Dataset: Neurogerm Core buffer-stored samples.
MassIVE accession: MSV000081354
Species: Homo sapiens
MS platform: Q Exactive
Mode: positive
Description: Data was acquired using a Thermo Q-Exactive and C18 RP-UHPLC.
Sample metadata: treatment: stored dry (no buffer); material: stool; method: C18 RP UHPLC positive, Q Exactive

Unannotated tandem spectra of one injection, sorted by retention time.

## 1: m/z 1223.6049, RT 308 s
m/z (Th): 50.0788 51.9905 77.9991 84.9582 90.1278 109.9091 180.1027 201.1971 238.0324 329.1176 341.1199 347.1282 359.1264 365.1400 508.2082 631.2799 857.2285 967.5825 1063.9453
int: 3 2 3 3 3 3 3 3 3 19 4 100 6 24 5 23 3 4 4

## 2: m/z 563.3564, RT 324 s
m/z (Th): 60.9075 71.9095 81.0700 117.0698 119.0849 124.0754 130.0386 140.0680 143.0849 174.0289 563.3565
int: 4 4 6 6 4 4 5 8 4 10 100

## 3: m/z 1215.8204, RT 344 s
m/z (Th): 60.0686 77.1040 159.9108 232.7346 354.1081 413.2368 429.2343 431.2496 435.2491 446.2716 447.2422 448.2466 449.2570 450.2581 467.2673 566.7752 823.5428 903.1796
int: 3 2 3 3 3 26 3 75 4 3 17 12 100 4 6 3 4 3

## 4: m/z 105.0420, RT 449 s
m/z (Th): 50.9917 58.0655 58.9205 60.9581 64.0161 79.0543 81.0144 87.1000 90.0196 96.0444 105.0447
int: 2 17 2 13 100 3 3 3 5 4 65

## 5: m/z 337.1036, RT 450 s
m/z (Th): 80.9479 90.9769 337.1045
int: 11 25 100

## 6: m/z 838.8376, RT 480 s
m/z (Th): 90.9766 158.9641 226.9516 294.9382 362.9255 430.9132
int: 38 47 100 3 13 11

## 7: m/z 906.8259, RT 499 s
m/z (Th): 90.9766 158.9641 226.9515 294.9358 327.3560 348.2759 362.9264 404.9725 430.9131 563.0213
int: 37 47 100 2 2 2 19 2 12 2

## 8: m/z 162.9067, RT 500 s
m/z (Th): 71.0585 104.9321 105.0334 139.9882
int: 18 17 100 39

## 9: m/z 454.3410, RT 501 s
m/z (Th): 90.9765 94.9547 95.9576 120.0784 172.0491 182.8942 208.8604 305.2796 413.2657 414.2684 454.3417
int: 12 3 3 3 15 4 3 4 42 5 100

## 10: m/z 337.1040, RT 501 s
m/z (Th): 64.9779 90.9766 138.0082 158.9640 184.8889 285.9095 337.1044
int: 6 31 4 8 42 5 100

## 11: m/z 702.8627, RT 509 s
m/z (Th): 90.9766 158.9641 226.9515 294.9385 362.9256 430.9149
int: 52 61 100 6 14 3

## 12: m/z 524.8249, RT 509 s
m/z (Th): 96.0484 120.0748 184.8889 252.8761 253.8746 320.8635 321.8654
int: 3 2 100 78 2 46 4

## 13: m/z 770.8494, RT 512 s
m/z (Th): 90.9766 158.9641 226.9514 294.9384 362.9264 430.9120
int: 55 62 100 3 17 7

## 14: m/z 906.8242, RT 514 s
m/z (Th): 90.9765 158.9642 226.9513 362.9263 385.4571 430.9132 443.3272
int: 35 49 100 17 3 9 2

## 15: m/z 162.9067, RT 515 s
m/z (Th): 105.0335 117.1538 122.0707 139.9877 140.8995 154.8137 162.9077
int: 100 18 31 67 17 22 31

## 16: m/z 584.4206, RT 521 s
m/z (Th): 80.0438 90.9765 157.1005 158.9641 163.1105 171.1164 202.7999 221.1533 226.9518 239.8366 299.1382 345.9743 352.0987 406.6985 504.3576
int: 3 17 5 9 4 4 3 7 14 3 100 3 3 4 6

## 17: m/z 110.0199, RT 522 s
m/z (Th): 72.9372 77.9988 86.0065 87.0040 88.0042 90.9475 96.0092 97.0095
int: 3 6 3 100 11 2 13 7

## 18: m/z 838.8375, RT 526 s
m/z (Th): 90.9765 158.9639 226.9516 294.9402 362.9253 375.0869 430.9149 450.4836
int: 31 47 100 2 21 2 10 2

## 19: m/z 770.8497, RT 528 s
m/z (Th): 90.9766 158.9640 226.9514 294.9357 362.9258 430.9154
int: 49 57 100 3 14 5

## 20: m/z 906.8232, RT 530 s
m/z (Th): 62.9450 71.0517 88.0126 90.9766 92.9471 129.9879 139.8893 158.9639 176.9290 180.7900 226.9516 323.8510 362.9248 430.9134
int: 2 2 2 39 2 2 2 48 2 2 100 2 15 13

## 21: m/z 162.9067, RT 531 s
m/z (Th): 139.9879
int: 100

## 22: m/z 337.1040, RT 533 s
m/z (Th): 90.9767 91.9276 131.1046 147.1558 158.9640 184.8891 224.8815 296.1500 323.3799 337.1043
int: 51 10 5 5 24 64 7 6 6 100

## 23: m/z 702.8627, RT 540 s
m/z (Th): 90.9766 158.9641 226.9515 294.9371 362.9271 430.9132
int: 50 58 100 4 12 3

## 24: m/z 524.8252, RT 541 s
m/z (Th): 184.8889 185.8891 248.2609 252.8761 253.8773 320.8636 321.8628 388.8511 408.0725
int: 100 3 3 98 4 54 3 3 2

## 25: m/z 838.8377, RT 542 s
m/z (Th): 90.9765 91.9275 158.9641 226.9515 294.9379 362.9271 430.9150
int: 38 2 58 100 5 15 11

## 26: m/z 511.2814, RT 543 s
m/z (Th): 64.9778 90.9767 107.9452 142.9384 158.9641 206.9417 226.9512 310.7716 391.9137 392.1213 400.0762
int: 4 35 4 100 20 4 21 5 5 5 5

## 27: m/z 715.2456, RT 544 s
m/z (Th): 90.9766 142.9385 158.9640 164.9205 165.9989 226.9523 232.9080 300.8949 439.2286
int: 3 14 5 100 3 4 67 4 3

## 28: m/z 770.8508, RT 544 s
m/z (Th): 90.9766 158.9641 226.9516 294.9385 362.9270 430.9127
int: 48 49 100 4 20 6

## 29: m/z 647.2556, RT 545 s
m/z (Th): 90.9769 142.9387 164.9207 226.9524 232.9077 275.2897
int: 6 22 100 6 46 3

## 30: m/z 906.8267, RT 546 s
m/z (Th): 90.9767 158.9642 226.9516 294.9388 362.9258 430.9146 546.2289 905.1502
int: 38 54 100 3 13 14 2 2

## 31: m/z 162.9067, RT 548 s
m/z (Th): 101.9260 105.0334 112.1522 122.0712 139.9877
int: 6 7 6 9 100

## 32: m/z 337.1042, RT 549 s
m/z (Th): 62.9514 64.9778 90.9766 158.9641 184.8888 200.8638 226.9522 337.1044
int: 6 7 82 31 65 11 12 100

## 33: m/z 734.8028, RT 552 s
m/z (Th): 53.9781 90.9766 91.9260 91.9309 158.9641 212.8452 226.9515 328.0588 362.9252 475.3504 682.4092
int: 3 50 5 5 58 4 100 4 7 4 5

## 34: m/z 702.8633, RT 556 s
m/z (Th): 90.9766 158.9641 226.9516 294.9384 362.9270 430.9132
int: 45 53 100 4 14 3

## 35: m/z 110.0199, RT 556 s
m/z (Th): 69.0450 70.0652 77.9990 86.0065 87.0041 88.0042 93.0447 96.0093 97.0094
int: 10 4 2 2 100 9 4 15 7

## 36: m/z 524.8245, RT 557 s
m/z (Th): 50.9989 85.9517 184.8890 191.2291 252.8761 253.8770 320.8629 388.8493
int: 3 4 100 4 85 6 41 5

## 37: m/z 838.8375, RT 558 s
m/z (Th): 59.0496 90.9767 91.9262 158.9641 226.9515 362.9257 430.9141
int: 4 40 2 57 100 21 13

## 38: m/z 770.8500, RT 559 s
m/z (Th): 90.9766 158.9641 226.9517 294.9385 362.9253 430.9146
int: 46 57 100 2 19 8

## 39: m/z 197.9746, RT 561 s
m/z (Th): 62.9821 90.9769 91.0543 129.9875 158.1539 186.1667
int: 100 6 4 83 5 4

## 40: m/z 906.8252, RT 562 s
m/z (Th): 90.9765 158.9641 191.9629 226.9513 272.0887 362.9283 430.9128
int: 36 42 2 100 3 15 11

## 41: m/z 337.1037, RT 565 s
m/z (Th): 53.9632 90.9767 158.9642 184.8885 226.9514 296.1512 337.1046
int: 5 75 32 10 13 9 100

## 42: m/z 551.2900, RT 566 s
m/z (Th): 65.9759 95.1147 233.1211 415.3157 416.3179
int: 3 3 3 100 13

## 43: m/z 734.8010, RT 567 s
m/z (Th): 90.9766 91.9265 158.9643 226.9515 294.9396 308.0119 362.9281
int: 60 6 66 100 5 4 7
